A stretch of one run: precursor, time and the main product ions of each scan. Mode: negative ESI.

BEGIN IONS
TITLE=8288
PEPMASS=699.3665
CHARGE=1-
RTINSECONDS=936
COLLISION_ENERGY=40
80.9700 10
221.1999 11
281.2491 19
302.2805 14
363.1525 13
395.1765 26
423.1134 19
455.1419 28
639.3976 14
699.3635 100
END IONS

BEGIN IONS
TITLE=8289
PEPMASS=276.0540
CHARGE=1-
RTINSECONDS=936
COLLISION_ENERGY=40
130.0177 72
131.0140 100
145.0293 38
232.0474 32
276.0549 43
END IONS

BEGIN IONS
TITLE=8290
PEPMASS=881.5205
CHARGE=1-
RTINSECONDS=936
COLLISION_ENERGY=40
78.9594 38
80.9666 33
92.0339 33
152.9948 37
302.3064 100
546.9466 38
881.5196 76
END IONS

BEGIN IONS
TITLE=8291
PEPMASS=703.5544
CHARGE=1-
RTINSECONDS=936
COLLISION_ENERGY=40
59.0140 100
63.8691 27
153.2578 33
180.5566 34
302.2948 89
308.4272 32
554.3906 35
END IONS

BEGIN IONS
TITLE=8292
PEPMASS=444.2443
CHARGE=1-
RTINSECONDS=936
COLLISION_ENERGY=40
218.8251 17
300.9223 21
302.2869 44
347.9571 19
444.2429 100
END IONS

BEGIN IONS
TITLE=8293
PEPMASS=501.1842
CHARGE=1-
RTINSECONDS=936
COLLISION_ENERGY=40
121.0193 51
123.9004 45
129.9026 46
152.9753 46
282.1350 48
501.1789 100
END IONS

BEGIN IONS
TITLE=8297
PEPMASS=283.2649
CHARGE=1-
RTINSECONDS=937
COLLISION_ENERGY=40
273.9301 1
283.2650 100
END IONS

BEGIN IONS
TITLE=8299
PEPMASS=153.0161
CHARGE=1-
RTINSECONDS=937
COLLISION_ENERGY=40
56.0863 3
78.0312 2
133.0097 100
134.0094 3
141.8459 2
153.0163 18
END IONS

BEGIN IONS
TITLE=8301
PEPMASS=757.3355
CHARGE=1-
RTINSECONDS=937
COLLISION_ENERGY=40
115.9213 100
130.9445 49
149.1210 17
172.9514 17
296.6975 20
302.3082 17
305.8806 19
305.9227 18
417.7938 19
END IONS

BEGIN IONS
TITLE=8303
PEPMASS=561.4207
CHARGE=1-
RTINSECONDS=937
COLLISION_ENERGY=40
165.0473 12
227.0525 14
241.1584 12
309.6733 12
435.0076 13
561.4222 100
END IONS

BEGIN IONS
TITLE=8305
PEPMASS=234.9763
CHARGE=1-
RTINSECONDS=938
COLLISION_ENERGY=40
59.0140 100
148.9391 4
190.9865 2
207.9526 6
234.9758 3
END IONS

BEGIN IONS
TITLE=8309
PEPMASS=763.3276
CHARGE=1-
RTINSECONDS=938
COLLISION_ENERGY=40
274.8813 100
302.2949 31
374.7510 8
501.0916 36
519.1015 23
548.0815 9
599.5206 8
759.8643 8
END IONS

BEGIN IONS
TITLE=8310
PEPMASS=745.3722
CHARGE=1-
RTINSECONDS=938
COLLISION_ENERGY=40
102.9842 22
258.1016 21
281.2475 22
302.2780 27
302.3098 23
501.0938 75
515.8890 23
637.8353 25
685.3552 100
END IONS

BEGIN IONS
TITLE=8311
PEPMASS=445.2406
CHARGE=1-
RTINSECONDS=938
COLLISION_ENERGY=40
94.0423 18
219.2552 18
225.9548 18
301.6822 17
302.2797 42
331.9724 18
431.5030 18
445.2387 100
END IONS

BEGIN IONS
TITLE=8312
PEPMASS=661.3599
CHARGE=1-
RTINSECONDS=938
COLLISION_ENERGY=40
51.9589 50
111.0907 43
144.8582 54
302.2792 100
END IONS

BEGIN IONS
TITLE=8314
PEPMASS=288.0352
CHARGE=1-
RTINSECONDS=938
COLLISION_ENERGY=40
101.1404 28
132.9272 26
149.1791 27
288.0356 100
END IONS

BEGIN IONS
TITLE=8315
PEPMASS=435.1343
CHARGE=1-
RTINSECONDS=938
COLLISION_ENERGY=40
78.9595 32
152.9969 44
186.1534 34
257.0229 41
435.1311 100
END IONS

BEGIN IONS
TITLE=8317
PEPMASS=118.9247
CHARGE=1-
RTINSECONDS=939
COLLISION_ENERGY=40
65.9029 1
99.9259 1
101.9242 3
101.9310 1
118.9245 100
END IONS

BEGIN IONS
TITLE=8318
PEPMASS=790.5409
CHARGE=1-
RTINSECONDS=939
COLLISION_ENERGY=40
78.9595 75
223.2648 16
283.2693 89
302.2886 54
327.2337 100
365.4132 18
790.5349 57
END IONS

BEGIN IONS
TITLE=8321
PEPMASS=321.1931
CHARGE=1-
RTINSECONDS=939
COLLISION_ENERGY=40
74.9911 4
76.9702 38
94.9809 8
150.9892 5
152.9681 5
302.2838 15
303.1818 37
305.1636 7
321.1928 100
END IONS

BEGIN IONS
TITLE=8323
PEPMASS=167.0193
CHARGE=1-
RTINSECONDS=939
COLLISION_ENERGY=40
68.9029 17
88.9576 17
134.9933 28
147.0253 100
153.0039 35
END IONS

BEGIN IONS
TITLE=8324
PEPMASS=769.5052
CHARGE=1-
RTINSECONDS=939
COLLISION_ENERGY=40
116.9288 40
196.0245 36
255.2339 53
302.2759 97
303.2328 100
411.4426 38
586.3291 38
769.4980 67
END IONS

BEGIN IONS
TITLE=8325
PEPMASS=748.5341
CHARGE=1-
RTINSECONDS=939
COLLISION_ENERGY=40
78.9592 27
88.8636 24
152.9697 23
152.9960 29
302.3024 100
329.2495 23
555.6551 26
END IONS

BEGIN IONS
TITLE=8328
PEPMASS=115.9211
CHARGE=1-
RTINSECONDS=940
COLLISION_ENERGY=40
99.9261 40
100.9263 1
115.9210 100
END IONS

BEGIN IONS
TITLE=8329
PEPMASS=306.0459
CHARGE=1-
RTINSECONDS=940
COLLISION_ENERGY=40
83.9560 20
130.0180 32
131.0142 40
174.0247 94
175.0211 57
288.0365 100
302.2782 62
302.3165 39
306.0457 31
END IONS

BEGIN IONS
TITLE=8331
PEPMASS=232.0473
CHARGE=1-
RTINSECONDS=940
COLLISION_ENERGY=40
59.0141 42
70.8811 7
121.1147 7
125.9074 7
142.9248 13
143.9251 22
232.0475 100
END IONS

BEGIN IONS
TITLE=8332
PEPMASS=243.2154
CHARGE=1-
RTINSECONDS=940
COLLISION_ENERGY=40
109.9735 7
141.9288 35
142.9254 66
144.0950 7
172.9587 7
227.1851 8
243.2157 100
END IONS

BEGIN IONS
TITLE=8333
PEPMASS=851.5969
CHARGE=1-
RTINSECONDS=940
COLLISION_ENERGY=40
72.9435 21
192.8746 22
239.2721 24
302.2737 70
302.3163 32
363.1485 25
439.1073 22
591.3348 33
607.3666 100
851.5851 75
END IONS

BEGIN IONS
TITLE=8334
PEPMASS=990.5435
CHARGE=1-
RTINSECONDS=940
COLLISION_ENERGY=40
91.9751 22
501.0922 100
502.0947 76
619.6479 26
728.3045 57
745.2996 27
746.3132 44
END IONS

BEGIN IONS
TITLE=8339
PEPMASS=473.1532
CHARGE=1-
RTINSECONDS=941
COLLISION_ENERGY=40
62.0797 7
101.1373 7
214.9129 8
228.9300 15
270.9235 18
423.1156 9
441.1269 12
455.1392 16
459.1376 10
473.1521 100
END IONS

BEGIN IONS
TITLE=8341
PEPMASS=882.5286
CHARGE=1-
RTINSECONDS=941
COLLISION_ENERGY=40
78.9593 100
92.0860 33
152.9966 78
330.0048 38
456.5527 37
607.2224 34
763.5730 41
779.7634 35
END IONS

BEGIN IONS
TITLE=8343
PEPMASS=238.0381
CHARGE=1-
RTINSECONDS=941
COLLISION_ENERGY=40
59.0140 100
60.0175 20
61.0182 15
95.9159 17
121.0068 17
129.9064 21
137.8582 17
224.0987 16
END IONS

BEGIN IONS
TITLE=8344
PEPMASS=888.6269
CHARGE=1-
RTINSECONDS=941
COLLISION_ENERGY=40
78.9593 23
96.9602 72
285.2289 27
302.2878 100
442.5168 24
530.5931 25
604.9767 28
711.9731 26
888.6197 62
END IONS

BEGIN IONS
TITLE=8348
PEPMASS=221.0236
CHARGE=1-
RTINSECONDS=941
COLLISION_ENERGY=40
89.0027 11
177.0182 3
203.0133 4
221.0238 100
END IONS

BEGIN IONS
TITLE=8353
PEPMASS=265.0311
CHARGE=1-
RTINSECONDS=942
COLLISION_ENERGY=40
96.9606 30
103.9044 11
131.0144 18
133.0096 100
139.0215 12
221.0246 31
265.0315 39
END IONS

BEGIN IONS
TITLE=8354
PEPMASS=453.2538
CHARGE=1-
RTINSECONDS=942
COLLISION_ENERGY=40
57.6208 22
59.0139 100
61.3667 22
66.3580 23
81.5716 20
149.5523 22
302.3075 77
303.8349 29
END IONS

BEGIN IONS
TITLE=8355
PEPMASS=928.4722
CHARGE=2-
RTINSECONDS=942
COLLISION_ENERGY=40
134.8018 32
149.2126 32
241.8467 33
290.0894 69
302.2877 100
303.2337 36
312.0696 38
465.0432 38
709.0358 39
1285.3192 38
END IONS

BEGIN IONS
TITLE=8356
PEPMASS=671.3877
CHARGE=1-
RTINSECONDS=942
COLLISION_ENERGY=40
89.1072 33
123.0512 37
381.1587 100
625.3785 41
END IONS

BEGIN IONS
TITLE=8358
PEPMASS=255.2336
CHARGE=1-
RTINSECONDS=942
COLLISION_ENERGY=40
248.9221 1
255.2337 100
END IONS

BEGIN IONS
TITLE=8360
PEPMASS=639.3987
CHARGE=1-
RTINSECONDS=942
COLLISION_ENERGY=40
169.9751 2
224.9715 3
302.2957 3
363.1493 35
379.1447 7
395.1753 100
395.2343 3
607.3795 3
623.3672 3
639.3987 34
END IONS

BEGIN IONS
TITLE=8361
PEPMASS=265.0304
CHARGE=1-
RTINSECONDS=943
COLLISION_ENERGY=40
64.0244 9
96.9600 22
131.0137 22
133.0096 100
165.0392 9
181.0264 9
221.0246 25
265.0310 41
END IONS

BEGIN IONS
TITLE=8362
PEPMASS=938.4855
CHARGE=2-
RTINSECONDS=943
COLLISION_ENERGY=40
176.5434 8
230.1515 8
302.2922 39
332.1004 11
407.7570 8
623.1979 11
646.5632 9
938.4832 100
1349.6119 11
1534.8379 10
END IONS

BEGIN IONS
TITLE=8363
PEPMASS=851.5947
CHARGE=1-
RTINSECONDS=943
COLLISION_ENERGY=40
80.9667 15
100.1164 15
110.8640 17
292.8410 15
311.0596 14
340.0392 14
363.1483 15
607.3743 100
681.4318 15
851.5889 62
END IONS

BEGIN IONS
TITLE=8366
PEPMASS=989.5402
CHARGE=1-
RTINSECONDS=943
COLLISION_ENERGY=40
82.9481 9
178.7898 8
302.2847 14
302.3195 10
501.0938 100
727.3038 25
745.3112 20
END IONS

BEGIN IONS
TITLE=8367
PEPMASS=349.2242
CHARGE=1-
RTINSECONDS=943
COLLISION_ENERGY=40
54.0289 12
193.2021 13
245.0674 15
248.1416 13
258.8885 14
273.0551 14
317.2003 16
322.9892 14
349.2250 100
END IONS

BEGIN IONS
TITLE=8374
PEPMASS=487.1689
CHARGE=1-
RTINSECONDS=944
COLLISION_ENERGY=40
67.0982 7
130.0173 8
172.9591 7
242.9457 16
302.2963 11
357.1215 9
425.4472 8
455.1392 18
487.1682 100
END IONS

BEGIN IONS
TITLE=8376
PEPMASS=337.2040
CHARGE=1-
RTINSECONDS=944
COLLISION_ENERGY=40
108.9964 10
142.9255 12
149.1351 6
225.1070 5
289.1479 7
290.3631 7
305.1859 40
337.2069 100
END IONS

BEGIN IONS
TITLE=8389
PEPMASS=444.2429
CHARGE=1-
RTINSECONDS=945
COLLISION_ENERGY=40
56.5899 22
107.3582 23
444.2451 100
END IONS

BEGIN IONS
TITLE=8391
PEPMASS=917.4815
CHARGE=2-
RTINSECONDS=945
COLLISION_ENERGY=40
126.0564 6
138.0568 3
142.0513 4
154.0513 5
168.0669 2
290.0887 29
581.1847 2
917.4808 100
1544.8746 16
1545.8689 13
END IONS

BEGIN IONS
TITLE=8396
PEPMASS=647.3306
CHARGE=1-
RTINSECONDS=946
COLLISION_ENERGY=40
70.0589 23
78.9588 25
210.9077 26
302.2775 32
302.3103 33
359.0591 26
647.3325 100
END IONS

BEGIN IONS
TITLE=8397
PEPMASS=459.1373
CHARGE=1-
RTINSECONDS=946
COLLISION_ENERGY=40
163.0865 14
166.1534 13
214.9154 26
302.2930 58
459.1375 100
END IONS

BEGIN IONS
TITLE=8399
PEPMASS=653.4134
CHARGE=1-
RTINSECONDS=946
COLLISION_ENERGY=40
83.9408 25
298.2031 27
302.2719 67
302.3131 54
381.1600 35
409.1906 100
568.2545 25
653.4083 89
END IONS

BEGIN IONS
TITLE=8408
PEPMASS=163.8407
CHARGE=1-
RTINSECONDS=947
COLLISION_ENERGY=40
52.6817 8
144.0330 36
163.8407 100
END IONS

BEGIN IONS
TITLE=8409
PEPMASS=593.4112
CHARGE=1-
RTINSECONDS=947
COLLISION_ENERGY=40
51.4168 20
69.5869 21
84.7032 21
94.5611 27
100.1817 19
102.2479 19
104.1229 21
129.9109 21
302.2844 100
END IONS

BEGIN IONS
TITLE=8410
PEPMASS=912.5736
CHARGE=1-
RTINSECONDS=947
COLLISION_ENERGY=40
207.0121 44
237.0940 45
302.2805 71
303.2312 100
328.8351 50
852.5849 65
912.5649 92
END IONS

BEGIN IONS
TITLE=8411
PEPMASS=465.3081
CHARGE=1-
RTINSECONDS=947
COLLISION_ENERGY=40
56.1232 30
59.0140 100
61.0581 30
112.5547 29
135.2327 31
END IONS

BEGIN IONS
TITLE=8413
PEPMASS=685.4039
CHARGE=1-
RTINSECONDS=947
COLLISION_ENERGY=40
210.9570 6
270.9255 3
363.1501 31
365.1282 10
381.1031 4
381.1600 100
423.1131 5
441.1263 7
625.3832 57
END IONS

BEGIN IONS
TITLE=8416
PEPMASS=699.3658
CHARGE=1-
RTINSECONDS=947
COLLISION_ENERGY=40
62.9539 9
292.3032 9
302.3040 18
342.0939 9
363.1496 10
395.1739 19
423.1157 12
455.1447 13
639.3900 15
699.3646 100
END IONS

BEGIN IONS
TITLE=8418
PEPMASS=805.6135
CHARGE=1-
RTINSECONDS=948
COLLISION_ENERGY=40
69.0339 20
78.9593 100
255.2331 61
256.2367 20
283.2660 24
302.2995 24
419.2599 20
644.4989 34
731.5665 23
END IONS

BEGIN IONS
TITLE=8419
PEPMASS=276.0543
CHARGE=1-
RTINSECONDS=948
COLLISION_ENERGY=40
130.0175 69
131.0143 100
144.0331 30
145.0292 20
232.0490 31
258.3113 26
276.0549 45
END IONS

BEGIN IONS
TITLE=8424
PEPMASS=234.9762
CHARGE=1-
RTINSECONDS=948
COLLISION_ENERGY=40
59.0140 100
148.9390 4
190.9861 2
207.9531 5
234.9756 3
END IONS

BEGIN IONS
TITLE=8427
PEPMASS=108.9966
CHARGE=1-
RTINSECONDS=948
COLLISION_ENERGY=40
60.9753 7
76.9703 100
90.9861 7
94.9808 27
101.1369 3
108.9966 32
END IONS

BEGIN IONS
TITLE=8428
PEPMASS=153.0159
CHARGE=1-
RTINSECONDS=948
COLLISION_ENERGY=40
78.9594 3
89.0025 3
133.0096 100
134.0089 4
153.0162 19
END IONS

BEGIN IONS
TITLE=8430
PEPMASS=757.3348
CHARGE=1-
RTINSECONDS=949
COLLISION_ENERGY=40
115.9210 100
130.9447 23
149.1231 15
226.9650 17
302.3010 65
428.6593 18
486.1344 17
527.7924 16
573.1151 16
602.1631 17
END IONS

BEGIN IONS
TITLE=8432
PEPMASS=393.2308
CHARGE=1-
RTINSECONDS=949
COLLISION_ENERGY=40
65.9638 22
82.0474 22
149.0096 98
169.8916 29
172.9536 26
302.2947 100
310.8505 27
379.2164 87
393.2357 59
END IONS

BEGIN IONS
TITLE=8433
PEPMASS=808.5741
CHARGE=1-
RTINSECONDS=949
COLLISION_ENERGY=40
78.9592 68
83.0480 19
255.2342 100
673.4792 28
END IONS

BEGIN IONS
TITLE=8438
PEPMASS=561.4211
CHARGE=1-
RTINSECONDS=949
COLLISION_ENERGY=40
77.0709 12
101.1385 14
137.9486 13
172.9634 16
302.2959 43
321.0795 15
561.4207 100
END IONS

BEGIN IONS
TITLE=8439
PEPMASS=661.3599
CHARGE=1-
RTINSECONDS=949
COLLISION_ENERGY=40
302.2691 72
302.3087 100
400.8371 38
459.1392 53
466.2512 44
END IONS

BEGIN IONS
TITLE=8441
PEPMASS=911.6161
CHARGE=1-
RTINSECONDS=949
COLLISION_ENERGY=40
67.9559 42
94.9608 43
302.3032 100
371.0692 43
607.3674 47
851.5549 70
END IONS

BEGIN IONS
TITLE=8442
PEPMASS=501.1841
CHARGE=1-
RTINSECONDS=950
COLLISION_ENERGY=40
135.8918 40
177.8076 46
177.9764 39
219.2297 44
258.1630 42
302.2706 60
302.3044 95
469.1599 47
476.8852 47
501.1793 100
END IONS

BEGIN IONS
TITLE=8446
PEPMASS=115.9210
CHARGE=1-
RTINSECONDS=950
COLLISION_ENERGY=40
99.9260 40
100.9261 1
115.9210 100
END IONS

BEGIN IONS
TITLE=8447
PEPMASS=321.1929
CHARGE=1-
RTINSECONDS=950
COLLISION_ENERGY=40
76.9702 45
94.9811 8
134.9944 5
150.9892 8
152.9677 6
287.1521 7
302.2824 8
303.1827 42
305.1635 7
321.1924 100
END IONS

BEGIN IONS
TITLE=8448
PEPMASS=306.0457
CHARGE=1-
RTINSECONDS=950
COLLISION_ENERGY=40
57.9391 23
59.9178 24
73.0749 31
131.0141 46
174.0247 81
175.0205 63
203.9498 27
215.8491 31
288.0362 100
302.2774 94
END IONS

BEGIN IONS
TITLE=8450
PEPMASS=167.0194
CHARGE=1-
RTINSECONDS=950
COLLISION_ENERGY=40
134.9923 26
147.0255 100
153.0041 28
END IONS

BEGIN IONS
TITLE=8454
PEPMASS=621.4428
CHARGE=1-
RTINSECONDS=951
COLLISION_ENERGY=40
53.6747 86
57.1077 100
64.5972 88
85.9943 88
122.1600 87
245.7784 86
END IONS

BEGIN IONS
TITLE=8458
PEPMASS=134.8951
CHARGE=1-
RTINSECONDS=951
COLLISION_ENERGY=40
50.9342 1
66.9020 1
80.9719 1
99.9262 6
117.9192 1
120.9774 2
134.8950 100
END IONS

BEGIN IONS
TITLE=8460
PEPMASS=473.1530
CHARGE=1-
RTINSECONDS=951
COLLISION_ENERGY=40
134.8392 7
228.9299 19
247.1777 7
302.3011 7
308.0348 9
320.9601 8
423.1160 14
455.1385 10
457.1166 8
473.1527 100
END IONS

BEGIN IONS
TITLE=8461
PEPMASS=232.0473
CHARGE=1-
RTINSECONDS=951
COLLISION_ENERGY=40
59.0140 67
60.0045 8
143.9246 14
188.9774 9
232.0473 100
END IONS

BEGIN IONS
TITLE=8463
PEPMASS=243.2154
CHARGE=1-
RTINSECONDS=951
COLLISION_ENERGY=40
141.9291 28
142.9252 60
227.1851 12
243.2160 100
END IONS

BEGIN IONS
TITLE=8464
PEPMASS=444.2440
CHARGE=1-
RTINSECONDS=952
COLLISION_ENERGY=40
54.0332 14
57.0191 15
110.1251 14
120.0046 15
302.2684 31
302.3087 38
343.9297 16
444.2450 100
END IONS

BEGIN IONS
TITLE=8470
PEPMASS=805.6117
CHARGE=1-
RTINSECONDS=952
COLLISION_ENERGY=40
78.9592 100
125.0016 17
138.0825 11
152.9955 12
158.2039 10
255.2338 31
283.2641 16
337.9545 10
644.5002 39
731.5695 14
END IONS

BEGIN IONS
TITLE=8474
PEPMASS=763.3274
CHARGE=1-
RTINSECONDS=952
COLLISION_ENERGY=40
78.9593 13
83.9721 16
146.0734 13
274.8822 100
302.3000 57
501.0890 39
519.1055 36
692.1600 15
END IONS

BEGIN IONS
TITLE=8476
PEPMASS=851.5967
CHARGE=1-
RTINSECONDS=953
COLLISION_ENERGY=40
273.0341 16
307.1413 16
347.7683 14
363.1487 18
437.1667 24
541.2752 14
591.3394 17
607.3728 100
806.2103 15
851.5871 46
END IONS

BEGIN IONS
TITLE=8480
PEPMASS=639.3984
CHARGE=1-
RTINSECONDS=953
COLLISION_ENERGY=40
210.1786 2
224.9720 4
302.3029 3
363.1495 31
379.1447 4
383.0793 3
395.1754 100
607.3695 3
623.3658 3
639.3986 28
END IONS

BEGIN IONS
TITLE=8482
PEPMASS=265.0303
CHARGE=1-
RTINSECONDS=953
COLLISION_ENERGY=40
62.9909 9
96.9604 26
131.0137 21
133.0094 100
147.9317 9
161.9414 9
175.1947 9
221.0240 18
265.0278 26
END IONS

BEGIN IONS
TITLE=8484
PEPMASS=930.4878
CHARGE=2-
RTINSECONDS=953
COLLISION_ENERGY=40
129.1555 15
175.8946 14
252.5083 15
290.0877 22
302.2999 97
930.4861 100
961.5382 20
1115.0444 18
END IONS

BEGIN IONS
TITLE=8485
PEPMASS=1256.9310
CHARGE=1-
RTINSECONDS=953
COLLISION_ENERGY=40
118.9926 83
184.9851 100
286.0327 23
302.2761 80
340.0760 28
350.9688 42
655.4622 29
END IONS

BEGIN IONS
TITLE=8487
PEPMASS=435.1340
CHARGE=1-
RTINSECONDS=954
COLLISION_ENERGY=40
72.0823 27
97.8568 24
109.9515 23
308.8148 31
417.7136 28
435.1342 100
END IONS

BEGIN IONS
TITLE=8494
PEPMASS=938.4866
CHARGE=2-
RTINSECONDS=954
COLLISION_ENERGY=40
167.7469 10
227.2684 10
290.0892 18
302.2867 38
302.3224 14
305.2236 9
938.4842 100
1249.3280 10
END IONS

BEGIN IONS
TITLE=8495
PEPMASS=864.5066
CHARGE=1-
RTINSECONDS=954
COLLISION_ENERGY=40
73.0758 5
100.9339 7
115.9211 100
130.9445 45
149.1367 5
189.0031 6
351.9022 5
498.7919 6
END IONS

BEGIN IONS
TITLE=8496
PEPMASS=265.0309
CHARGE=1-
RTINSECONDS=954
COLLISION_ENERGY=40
96.9608 22
131.0146 13
133.0095 100
146.9169 9
221.0244 22
249.0951 11
265.0300 21
END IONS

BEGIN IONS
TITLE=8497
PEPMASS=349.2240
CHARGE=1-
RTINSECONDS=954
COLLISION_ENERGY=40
72.9520 10
105.0377 10
302.2731 19
302.3126 21
349.2250 100
END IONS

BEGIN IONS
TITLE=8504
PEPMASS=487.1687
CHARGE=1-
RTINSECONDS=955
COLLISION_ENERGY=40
92.1222 7
130.9214 8
242.9447 21
267.2442 8
284.9356 12
302.2884 16
316.9642 11
455.1419 21
487.1698 100
END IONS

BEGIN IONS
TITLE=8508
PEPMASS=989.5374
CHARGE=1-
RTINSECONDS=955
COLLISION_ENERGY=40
302.2710 15
302.3051 16
347.4212 12
501.0920 100
727.2975 17
745.3044 30
860.5675 12
END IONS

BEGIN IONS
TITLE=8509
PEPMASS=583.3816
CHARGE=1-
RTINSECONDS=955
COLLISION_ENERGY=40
58.0321 77
91.0766 80
276.9086 100
317.8964 88
END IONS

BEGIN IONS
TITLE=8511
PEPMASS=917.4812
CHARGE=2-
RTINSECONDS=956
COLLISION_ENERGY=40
126.0566 5
138.0564 3
142.0511 4
154.0511 4
168.0674 2
290.0886 25
291.0938 2
917.4811 100
1544.8737 17
1545.8674 12
END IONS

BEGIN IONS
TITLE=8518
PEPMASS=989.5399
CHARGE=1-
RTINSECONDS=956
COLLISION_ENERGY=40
79.0731 10
114.0333 10
302.2877 42
435.8768 10
501.0920 100
727.3058 20
745.3092 33
766.7889 10
885.7075 11
END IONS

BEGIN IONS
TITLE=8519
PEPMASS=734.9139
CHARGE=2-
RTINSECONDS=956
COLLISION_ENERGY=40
116.9285 70
255.2342 57
256.2366 53
257.2387 26
290.0901 26
302.2680 49
302.3099 100
581.1887 33
734.9121 32
1099.5297 27
END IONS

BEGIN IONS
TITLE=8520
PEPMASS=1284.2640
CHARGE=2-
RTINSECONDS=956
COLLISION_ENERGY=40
213.9063 4
241.5614 5
248.1455 5
252.5941 4
290.0886 10
917.4790 100
917.9808 87
918.4841 48
END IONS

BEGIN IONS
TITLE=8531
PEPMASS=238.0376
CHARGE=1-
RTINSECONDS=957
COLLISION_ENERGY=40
59.0138 100
61.0182 17
77.8895 17
141.1160 18
188.1734 19
END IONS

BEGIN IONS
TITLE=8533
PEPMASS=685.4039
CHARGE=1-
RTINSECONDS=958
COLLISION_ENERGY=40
154.9477 3
210.9561 5
363.1499 35
365.1294 8
381.1033 3
381.1600 100
423.1146 5
441.1237 3
459.1341 3
625.3823 52
END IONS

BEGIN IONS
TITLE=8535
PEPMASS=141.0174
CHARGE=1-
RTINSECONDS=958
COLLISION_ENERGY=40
59.0141 100
114.8835 19
116.8598 15
END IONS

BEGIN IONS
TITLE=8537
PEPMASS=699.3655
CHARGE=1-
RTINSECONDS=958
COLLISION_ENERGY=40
78.9591 13
281.2479 10
284.9373 12
302.2780 19
302.3125 13
395.1729 32
423.1149 16
455.1415 34
639.3972 17
699.3664 100
END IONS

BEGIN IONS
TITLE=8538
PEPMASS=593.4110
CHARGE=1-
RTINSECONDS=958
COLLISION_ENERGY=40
78.9595 33
149.1324 37
209.0573 50
280.0465 33
302.2979 100
442.7164 34
520.8372 38
586.3600 34
END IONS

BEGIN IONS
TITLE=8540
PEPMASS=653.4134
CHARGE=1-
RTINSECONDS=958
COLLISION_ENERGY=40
129.9071 28
132.1653 22
230.2282 27
291.2073 21
302.2715 37
302.3048 42
409.1904 100
413.6671 24
518.1501 24
653.4153 55
END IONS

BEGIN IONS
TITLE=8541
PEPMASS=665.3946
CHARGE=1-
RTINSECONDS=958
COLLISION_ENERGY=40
109.9019 23
149.1189 27
302.2969 100
425.7065 29
651.3751 29
END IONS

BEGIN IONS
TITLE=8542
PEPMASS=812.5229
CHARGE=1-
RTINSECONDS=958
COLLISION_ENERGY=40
78.9595 59
281.2503 100
329.3863 47
415.0896 45
687.1895 60
700.8901 49
END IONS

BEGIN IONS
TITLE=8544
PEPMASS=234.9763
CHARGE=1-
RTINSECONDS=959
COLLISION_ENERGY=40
59.0140 100
148.9396 4
207.9532 5
234.9764 5
END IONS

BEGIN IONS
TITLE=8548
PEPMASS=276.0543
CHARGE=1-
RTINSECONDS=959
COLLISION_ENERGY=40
80.9693 21
130.0174 100
131.0145 96
144.0334 38
145.0297 60
232.0471 27
233.0442 22
248.1946 20
264.0523 22
276.0550 50
END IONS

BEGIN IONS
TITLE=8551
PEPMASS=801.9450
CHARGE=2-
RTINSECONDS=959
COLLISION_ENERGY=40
205.5017 28
285.9303 28
302.3008 100
509.0160 27
663.0902 32
1176.6696 26
1298.7734 27
1544.8413 30
1545.8459 39
1585.0507 28
END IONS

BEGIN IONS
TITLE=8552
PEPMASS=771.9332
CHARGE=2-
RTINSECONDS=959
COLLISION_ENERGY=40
152.9966 44
155.5380 30
179.0124 30
255.2333 90
256.2374 65
264.3627 32
281.2499 100
283.2659 50
302.2924 62
835.2842 33
END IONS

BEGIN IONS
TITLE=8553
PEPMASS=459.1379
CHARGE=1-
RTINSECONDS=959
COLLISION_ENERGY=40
78.9591 23
215.0056 19
233.1601 19
270.9252 28
318.8070 19
441.1243 30
459.1379 100
END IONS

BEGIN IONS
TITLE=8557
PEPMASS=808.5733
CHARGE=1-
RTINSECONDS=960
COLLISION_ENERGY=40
78.9593 43
125.0013 17
152.9960 10
179.0116 5
255.2337 100
302.2743 8
302.3143 7
419.2585 25
673.4829 19
732.5551 5
END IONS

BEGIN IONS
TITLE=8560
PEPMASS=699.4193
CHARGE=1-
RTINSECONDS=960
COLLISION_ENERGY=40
78.9593 37
186.1557 43
395.1765 88
455.1422 100
505.2647 38
552.3065 43
562.8678 47
639.3943 54
END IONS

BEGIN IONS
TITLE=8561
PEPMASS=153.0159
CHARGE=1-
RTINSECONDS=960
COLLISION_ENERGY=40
78.9592 3
133.0096 100
134.0091 5
153.0161 17
END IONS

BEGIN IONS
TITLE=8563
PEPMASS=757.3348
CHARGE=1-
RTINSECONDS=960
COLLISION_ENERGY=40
71.0334 13
114.9215 12
115.9210 100
130.9449 37
302.3050 42
461.0051 14
END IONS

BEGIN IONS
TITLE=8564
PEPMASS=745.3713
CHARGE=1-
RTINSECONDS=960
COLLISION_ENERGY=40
78.9591 60
100.1143 22
152.9964 52
255.2341 31
281.2491 59
282.2525 28
501.0919 63
518.3287 24
599.4714 22
685.3456 100
END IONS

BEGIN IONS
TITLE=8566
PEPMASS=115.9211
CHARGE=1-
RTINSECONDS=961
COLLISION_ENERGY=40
99.9261 39
100.9263 1
115.9210 100
END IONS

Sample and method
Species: Mus musculus
Mass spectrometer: Thermo Q Exactive HF hybrid Orbitrap
Material: anterior cingulate cortex
Genotype: FMR1 knockout
Sample: chromatography: Reversed phase; Thermo Hypersil GOLD aQ (100 x 2.1mm,1.9um)
Dataset: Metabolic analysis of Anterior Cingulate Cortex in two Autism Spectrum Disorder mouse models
